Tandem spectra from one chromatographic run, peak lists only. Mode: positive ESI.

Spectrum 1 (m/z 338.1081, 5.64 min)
112.044 8; 113.134 16; 115.113 14; 123.076 13
137.055 11; 147.084 14; 153.018 11; 153.089 10
189.169 11; 191.107 8; 193.950 15; 200.159 17
203.143 9; 206.886 11; 223.075 11; 224.068 15
224.157 9; 235.173 15; 251.186 16; 260.028 11
275.088 10; 293.215 15; 301.221 8; 319.191 8
321.201 10; 335.002 9; 336.189 8; 338.106 100

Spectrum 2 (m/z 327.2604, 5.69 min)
95.090 24; 116.978 3; 142.057 3; 161.132 24
166.124 19; 170.911 3; 179.139 19; 215.168 20
226.216 100; 227.227 29; 231.169 32; 247.219 20
253.228 21; 255.051 10; 265.107 18; 265.214 21
268.263 29; 268.963 22; 275.197 24; 281.738 24
293.211 21; 309.229 19; 311.137 15; 325.142 33
325.196 19; 327.261 28

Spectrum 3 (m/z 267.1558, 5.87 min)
111.114 28; 135.124 10; 147.118 28; 153.126 41
215.153 29; 225.071 5; 249.158 34; 250.059 15
251.188 29; 251.197 21; 267.158 100

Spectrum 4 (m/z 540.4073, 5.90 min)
93.075 32; 99.082 32; 115.076 32; 117.088 45
143.105 28; 149.135 32; 153.092 32; 157.121 47
159.080 28; 161.142 35; 170.085 31; 178.953 27
193.123 29; 215.163 31; 238.867 27; 272.217 61
273.198 33; 273.229 27; 294.212 28; 307.247 27
331.254 30; 349.201 32; 437.267 29; 485.073 31
500.941 30; 504.359 30; 514.319 28; 540.404 100

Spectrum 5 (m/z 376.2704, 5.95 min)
93.065 30; 125.097 31; 128.122 42; 135.094 29
151.111 20; 156.063 25; 171.095 24; 177.120 19
189.117 19; 193.112 25; 199.126 28; 209.134 26
217.143 100; 229.152 32; 249.218 19; 251.236 22
255.241 25; 259.041 22; 263.166 25; 275.098 27
317.191 28; 329.191 22; 341.264 24; 357.148 22
357.185 27; 357.283 20; 359.243 58; 360.246 26

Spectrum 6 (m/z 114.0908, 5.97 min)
113.801 17; 114.092 100

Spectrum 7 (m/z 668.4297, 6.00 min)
154.060 49; 175.094 41; 179.070 39; 199.134 41
227.202 80; 239.150 39; 272.233 41; 275.164 39
277.179 41; 289.993 51; 296.221 43; 303.156 40
305.161 53; 323.163 39; 327.261 56; 349.182 100
355.154 66; 372.199 41; 405.100 39; 444.308 52
481.258 45; 482.362 40; 611.312 46; 640.377 51
643.903 42; 644.907 40; 663.388 39; 668.428 71

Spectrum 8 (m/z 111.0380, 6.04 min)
88.023 71; 97.027 85; 99.018 52; 99.869 33
99.919 75; 100.030 97; 106.016 100; 111.036 90

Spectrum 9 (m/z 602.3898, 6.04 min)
89.057 78; 128.952 45; 133.087 100; 139.109 72
151.130 48; 153.066 55; 173.135 49; 177.107 81
178.119 65; 195.127 44; 197.076 41; 227.200 83
241.112 47; 291.196 91; 293.207 55; 305.152 76
318.200 55; 362.245 41; 399.257 56; 408.230 47
422.924 46; 430.261 46; 479.254 43; 488.226 46
519.312 43; 585.326 43; 587.309 43; 602.393 41

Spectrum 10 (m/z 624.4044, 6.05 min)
89.062 40; 122.134 37; 123.118 35; 133.086 70
137.095 37; 146.093 70; 151.096 39; 154.057 41
177.110 37; 195.121 63; 196.157 37; 217.111 42
227.197 100; 228.203 55; 239.149 48; 269.136 35
285.139 53; 296.207 35; 347.170 40; 389.724 37
403.341 37; 464.661 44; 482.358 51; 574.340 41
599.884 60; 621.744 40; 622.374 50; 624.399 58

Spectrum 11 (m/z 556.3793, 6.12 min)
105.034 45; 119.082 44; 123.118 43; 128.071 46
149.094 44; 169.122 50; 171.059 51; 173.093 50
175.144 44; 184.066 45; 207.141 60; 214.140 54
227.203 100; 234.165 53; 247.079 50; 247.104 57
277.093 50; 282.166 43; 349.175 51; 351.232 43
369.125 43; 387.236 55; 520.242 58; 520.301 45
522.347 49; 540.398 54; 554.308 45; 556.379 64

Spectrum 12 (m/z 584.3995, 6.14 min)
99.044 48; 133.086 43; 140.088 43; 155.066 48
161.084 43; 163.061 88; 165.090 55; 181.074 42
195.120 45; 205.100 56; 218.106 44; 227.202 100
261.167 49; 285.139 47; 314.682 46; 326.119 43
327.127 50; 339.199 44; 381.196 54; 417.245 49
447.288 45; 467.107 48; 469.215 43; 471.194 47
476.286 44; 503.354 73; 563.354 49; 565.366 45

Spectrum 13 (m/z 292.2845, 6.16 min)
89.057 38; 107.071 100; 123.114 29; 137.955 31
151.106 22; 158.026 4; 161.059 39; 191.151 29
207.135 27; 214.224 32; 215.183 40; 221.116 47
227.023 28; 246.988 20; 275.203 36; 275.262 54
277.103 33; 278.342 11; 292.283 29

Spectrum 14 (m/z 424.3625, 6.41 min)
87.046 56; 97.095 44; 117.088 49; 127.074 49
149.101 48; 154.937 64; 180.980 53; 184.074 41
186.119 50; 193.121 36; 195.148 49; 198.994 38
236.125 38; 262.128 50; 262.199 54; 302.281 37
303.069 38; 320.232 43; 328.683 39; 363.146 38
381.210 35; 385.185 47; 391.291 47; 392.291 51
407.338 100; 408.331 58; 408.379 49; 424.367 42

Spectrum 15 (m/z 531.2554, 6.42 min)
89.061 11; 133.083 16; 145.087 10; 177.112 9
195.101 10; 199.126 10; 220.195 11; 227.194 10
238.889 10; 241.109 13; 255.229 16; 257.244 14
293.170 11; 293.211 10; 301.274 12; 305.187 11
307.191 10; 314.668 10; 339.265 11; 370.238 10
377.193 9; 389.277 12; 451.324 10; 451.364 37
452.362 16; 523.844 10; 529.348 17; 531.258 100

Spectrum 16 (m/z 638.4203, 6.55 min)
89.059 20; 109.029 30; 133.085 41; 153.054 18
173.081 16; 177.110 16; 195.124 16; 217.107 20
219.122 15; 239.152 37; 241.105 16; 255.228 100
256.235 24; 285.130 21; 344.228 17; 349.182 17
388.253 19; 417.213 22; 427.301 17; 437.235 21
466.368 18; 479.244 18; 523.271 18; 556.442 64
557.439 18; 561.397 50; 567.302 18; 616.388 24

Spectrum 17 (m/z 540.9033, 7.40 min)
81.049 25; 97.064 27; 108.085 76; 117.091 56
133.082 42; 137.107 46; 157.102 42; 157.122 62
166.129 53; 175.132 58; 195.146 41; 204.154 35
226.227 33; 233.175 86; 234.182 36; 242.188 25
262.194 100; 273.188 28; 283.257 35; 291.216 96
299.192 33; 313.200 27; 329.256 27; 363.881 33
466.352 30; 493.299 30; 523.384 37; 532.391 42

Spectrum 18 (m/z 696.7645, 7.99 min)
89.092 6; 95.082 6; 133.130 17; 153.199 7
168.166 7; 181.149 8; 239.233 7; 273.221 7
288.092 6; 308.962 7; 309.217 8; 309.387 100
327.366 6; 328.324 6; 355.387 6; 359.850 11
401.370 7; 474.980 6; 513.473 7; 523.460 6
579.614 6; 611.610 6; 679.729 19; 692.685 7
693.690 11; 694.150 7; 694.764 8; 696.763 60

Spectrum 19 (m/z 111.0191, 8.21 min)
100.173 21; 108.518 100; 109.514 57

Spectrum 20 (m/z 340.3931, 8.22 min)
95.082 8; 135.003 6; 144.996 7; 163.071 8
227.188 7; 292.198 8; 295.257 6; 312.141 12
321.311 8; 323.324 6; 325.723 1; 326.305 9
337.203 9; 340.395 100

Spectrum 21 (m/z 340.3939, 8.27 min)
130.885 7; 141.090 8; 181.199 9; 185.008 7
202.990 10; 211.036 7; 218.115 5; 245.049 8
255.922 8; 261.977 10; 270.250 6; 271.159 6
274.838 5; 288.837 8; 293.096 8; 296.348 7
300.700 12; 340.394 100

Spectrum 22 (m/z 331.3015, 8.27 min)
79.022 50; 95.011 34; 105.028 40; 127.087 54
133.089 43; 141.109 41; 141.851 11; 147.081 32
149.062 39; 156.043 42; 160.119 37; 175.115 40
185.122 32; 191.184 58; 263.233 36; 269.117 45
275.203 33; 276.177 34; 286.009 50; 287.136 46
295.274 28; 313.286 47; 315.151 38; 331.297 100

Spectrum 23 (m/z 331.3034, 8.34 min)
85.045 38; 95.028 29; 96.017 46; 99.060 51
100.074 55; 118.030 35; 121.067 40; 128.954 31
131.082 35; 147.088 56; 149.060 68; 149.101 27
150.062 42; 167.106 42; 231.185 43; 240.116 35
249.167 27; 267.251 47; 270.972 38; 277.083 42
282.186 35; 286.820 33; 289.262 40; 293.099 36
311.278 32; 313.309 41; 315.292 46; 331.301 100

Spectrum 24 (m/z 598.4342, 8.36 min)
99.046 30; 121.075 37; 133.082 45; 133.100 29
177.107 33; 186.048 38; 189.112 35; 190.173 47
199.131 32; 209.128 48; 215.123 100; 217.103 30
218.135 38; 241.140 30; 247.182 30; 279.237 33
280.258 30; 339.317 34; 357.362 40; 434.918 35
455.244 31; 460.289 49; 461.343 34; 468.793 33
469.284 35; 491.284 40; 495.342 31; 582.495 63

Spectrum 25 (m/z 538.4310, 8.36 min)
124.164 34; 131.003 32; 133.079 41; 140.065 35
143.066 34; 143.107 37; 145.126 38; 155.108 34
172.119 29; 195.125 34; 233.217 29; 247.129 30
282.286 30; 283.261 34; 295.162 37; 295.189 31
300.193 31; 324.204 29; 339.247 39; 370.797 29
418.737 37; 436.868 53; 495.231 31; 499.287 36
522.410 37; 535.299 31; 536.353 32; 538.431 100

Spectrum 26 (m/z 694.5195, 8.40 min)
101.093 11; 108.084 11; 115.074 9; 117.092 23
133.084 13; 157.120 12; 175.132 26; 177.111 15
226.212 9; 233.173 35; 270.708 9; 273.190 15
291.215 25; 311.294 100; 329.252 14; 357.776 9
386.364 9; 389.256 9; 417.996 10; 447.294 12
472.692 9; 524.390 9; 563.369 10; 686.000 15
686.502 17; 687.008 9; 688.989 11; 694.527 10

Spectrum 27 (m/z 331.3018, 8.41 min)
79.024 52; 91.056 59; 99.068 52; 119.084 21
121.099 54; 131.085 63; 149.058 100; 163.106 55
163.142 51; 164.899 16; 189.122 42; 193.997 6
195.098 49; 218.873 37; 229.161 70; 234.135 19
251.176 48; 280.016 24; 284.840 43; 287.156 34
304.826 62; 313.146 53; 313.231 57; 313.294 33
314.290 72; 314.964 10; 317.116 24; 329.213 47

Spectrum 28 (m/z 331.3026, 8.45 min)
77.004 29; 95.016 27; 99.082 28; 108.044 24
113.043 28; 126.170 3; 131.087 25; 139.144 32
149.062 42; 150.064 23; 161.130 22; 207.109 24
218.876 27; 231.033 23; 233.150 17; 273.093 12
282.139 22; 290.826 14; 313.305 14; 313.896 22
329.243 44; 331.303 100

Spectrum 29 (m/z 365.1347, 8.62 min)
111.119 74; 192.193 60; 237.992 60; 242.847 53
247.932 100; 259.108 9; 287.180 56; 308.136 34
320.858 49; 325.203 50; 325.393 38; 342.991 9
348.187 94; 356.156 28

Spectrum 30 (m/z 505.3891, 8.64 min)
84.904 26; 99.113 26; 109.113 46; 133.084 100
147.142 30; 177.109 29; 184.886 30; 184.922 27
199.120 29; 199.159 34; 221.139 31; 274.176 34
279.171 30; 295.254 27; 295.681 29; 327.217 35
341.340 27; 355.260 31; 362.237 30; 362.721 30
370.732 28; 371.723 30; 374.215 29; 421.825 26
441.329 29; 497.872 29; 499.349 45; 502.392 29

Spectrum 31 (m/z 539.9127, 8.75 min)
81.033 32; 99.082 38; 101.094 30; 115.111 49
115.143 42; 117.089 75; 173.156 100; 173.184 24
209.119 45; 214.146 24; 217.029 24; 221.146 31
232.180 27; 233.175 27; 251.183 29; 252.877 32
255.209 24; 261.215 32; 265.162 25; 290.240 38
297.087 24; 301.265 31; 309.156 24; 349.257 27
350.262 29; 403.365 25; 455.261 25; 521.409 38

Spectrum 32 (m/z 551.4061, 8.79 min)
81.029 34; 115.111 100; 117.091 25; 173.152 41
175.134 26; 185.135 46; 214.156 32; 231.195 27
233.176 18; 241.202 17; 243.173 18; 249.206 29
261.707 19; 264.189 17; 269.723 33; 270.217 22
270.985 18; 272.196 31; 272.696 29; 299.229 20
301.742 19; 307.243 17; 320.253 16; 327.761 19
543.382 20; 548.435 18; 549.428 18; 551.410 44

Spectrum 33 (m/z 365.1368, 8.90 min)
80.946 16; 90.970 27; 91.981 13; 105.032 12
107.967 21; 108.970 8; 147.004 27; 151.091 21
158.965 20; 163.071 16; 180.096 23; 184.887 11
216.877 12; 226.948 12; 286.194 21; 296.862 22
324.920 20; 326.351 12; 347.276 18; 363.191 19
363.219 20; 365.135 100

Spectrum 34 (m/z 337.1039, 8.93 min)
121.108 51; 135.006 39; 144.881 3; 156.998 18
184.889 37; 198.946 11; 203.994 36; 222.902 31
280.318 20; 300.809 24; 319.283 13; 335.185 25
337.108 100

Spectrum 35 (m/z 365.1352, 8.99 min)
90.972 22; 145.109 8; 151.099 30; 158.959 26
161.895 3; 162.913 28; 163.071 23; 177.007 16
183.171 21; 200.072 30; 226.956 20; 244.856 29
252.887 16; 254.870 27; 295.090 22; 304.289 3
320.730 5; 320.862 29; 338.895 36; 344.138 27
344.173 19; 344.296 6; 344.961 6; 347.265 18
347.314 46; 347.424 14; 365.133 100

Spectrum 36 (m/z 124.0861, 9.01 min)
123.092 20; 123.883 10; 124.032 17; 124.051 18
124.086 100; 124.109 24

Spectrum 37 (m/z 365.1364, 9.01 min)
85.102 31; 90.977 31; 138.855 3; 158.959 24
160.086 20; 179.089 26; 197.192 30; 198.856 24
202.916 20; 226.951 15; 252.871 28; 269.240 3
295.086 24; 301.262 25; 313.755 3; 319.279 27
349.208 21; 351.303 7; 363.202 17; 365.138 100

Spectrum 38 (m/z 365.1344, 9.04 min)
82.948 47; 109.100 23; 140.981 46; 151.100 39
184.886 35; 184.904 42; 258.258 26; 272.014 36
279.122 45; 301.051 4; 320.865 28; 348.210 29
360.683 23; 363.206 25; 363.270 19; 365.135 100

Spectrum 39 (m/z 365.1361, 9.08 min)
158.967 7; 159.094 4; 184.898 12; 226.969 13
255.063 6; 284.297 8; 303.232 10; 320.872 10
321.763 1; 322.306 10; 334.678 12; 347.268 3
363.180 8; 365.132 100

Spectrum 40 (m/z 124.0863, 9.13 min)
84.053 23; 124.087 100

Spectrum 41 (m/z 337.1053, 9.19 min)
80.946 39; 87.043 39; 158.967 32; 190.898 34
200.947 10; 214.012 31; 243.030 4; 274.106 27
284.857 34; 290.108 23; 301.362 24; 330.140 26
330.165 11; 335.275 50; 337.106 100

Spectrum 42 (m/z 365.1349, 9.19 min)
90.983 14; 101.058 20; 109.932 2; 161.077 3
173.127 15; 184.887 22; 218.925 14; 227.959 5
229.823 7; 252.874 13; 318.896 13; 347.339 26
349.257 12; 365.135 100

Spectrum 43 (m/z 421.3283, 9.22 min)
107.963 9; 115.109 8; 133.088 11; 149.018 10
150.025 12; 155.180 7; 160.986 7; 171.140 9
177.112 9; 193.132 9; 211.206 8; 211.995 9
220.765 8; 226.963 8; 284.810 7; 295.243 7
296.865 8; 302.823 7; 309.016 7; 352.802 9
377.320 8; 378.313 10; 401.315 8; 405.335 10
418.317 9; 419.244 8; 419.349 12; 421.330 100

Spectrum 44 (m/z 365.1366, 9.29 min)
90.975 28; 133.084 23; 158.959 22; 172.116 18
182.081 14; 184.892 18; 205.114 28; 228.959 33
243.089 19; 252.881 14; 256.256 31; 273.100 21
287.962 3; 331.178 22; 363.203 30; 365.136 100

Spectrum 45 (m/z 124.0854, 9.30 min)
84.066 14; 87.067 1; 124.087 100

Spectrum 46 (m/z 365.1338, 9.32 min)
84.046 4; 90.975 38; 151.099 29; 184.892 32
197.944 38; 217.927 23; 224.925 25; 279.178 14
318.325 25; 318.864 22; 319.279 32; 320.876 27
322.924 40; 328.838 14; 335.169 37; 342.903 14
346.088 26; 347.311 36; 348.184 32; 348.332 29
360.831 14; 365.139 100

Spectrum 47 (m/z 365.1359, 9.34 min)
95.045 20; 133.098 20; 151.094 20; 158.969 17
210.098 2; 213.059 10; 226.951 18; 231.054 10
252.871 24; 296.858 17; 298.872 12; 299.718 11
302.910 15; 320.851 13; 320.894 16; 323.077 18
348.280 15; 349.286 25; 363.039 10; 363.316 15
365.135 100

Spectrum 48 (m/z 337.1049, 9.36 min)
83.084 28; 133.835 18; 161.796 4; 184.168 23
190.906 21; 226.951 24; 242.850 26; 270.978 31
271.994 4; 293.092 24; 303.304 19; 321.307 34
321.393 4; 335.180 30; 337.103 100

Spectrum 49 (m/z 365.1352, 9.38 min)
135.841 13; 158.143 20; 174.986 15; 176.988 5
203.055 16; 225.032 12; 226.950 40; 226.975 15
229.998 24; 252.887 22; 252.915 24; 305.201 19
319.286 14; 320.865 24; 340.874 14; 341.168 20
349.297 18; 361.273 8; 363.217 18; 365.138 100

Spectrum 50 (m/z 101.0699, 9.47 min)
101.070 100

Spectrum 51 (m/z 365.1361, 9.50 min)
96.005 2; 97.099 20; 151.116 46; 158.965 13
164.919 16; 169.006 15; 184.887 24; 226.954 18
228.124 17; 228.956 28; 242.850 15; 243.101 9
249.067 7; 252.877 29; 274.805 13; 293.879 2
295.879 9; 329.209 19; 337.901 16; 347.265 8
347.322 17; 355.122 2; 365.137 100

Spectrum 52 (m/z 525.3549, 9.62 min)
149.130 9; 177.097 10; 184.891 12; 185.014 10
190.903 27; 206.917 13; 208.157 14; 209.914 12
217.085 9; 250.251 11; 264.272 12; 265.217 9
272.259 10; 279.181 12; 321.878 17; 323.131 16
330.740 14; 337.254 12; 408.311 10; 432.136 15
440.778 11; 478.823 16; 487.093 10; 491.421 13
504.472 11; 505.471 9; 509.407 11; 525.353 100

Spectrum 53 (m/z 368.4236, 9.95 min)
97.099 5; 129.858 1; 184.885 6; 225.110 5
252.874 6; 253.865 4; 288.191 4; 313.354 2
320.869 5; 324.819 3; 350.268 8; 352.922 8
356.223 4; 366.125 5; 368.424 100

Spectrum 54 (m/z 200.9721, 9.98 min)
96.938 39; 115.962 31; 125.971 29; 133.989 26
137.962 30; 139.990 40; 140.997 36; 141.054 32
141.935 34; 143.963 27; 155.105 35; 155.974 54
158.967 27; 159.946 39; 160.968 32; 161.976 32
171.108 38; 176.969 39; 177.957 31; 179.984 69
180.892 28; 182.964 37; 184.981 33; 185.022 34
188.922 39; 188.974 27; 190.985 31; 200.971 100

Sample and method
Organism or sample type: Homo sapiens
Mass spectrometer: maXis
Sample: treatment: personal products resumed; material: skin swab, Face; method: C18 positive ESI, maXis Q-TOF; clinical group: healthy; time: week 9
Dataset: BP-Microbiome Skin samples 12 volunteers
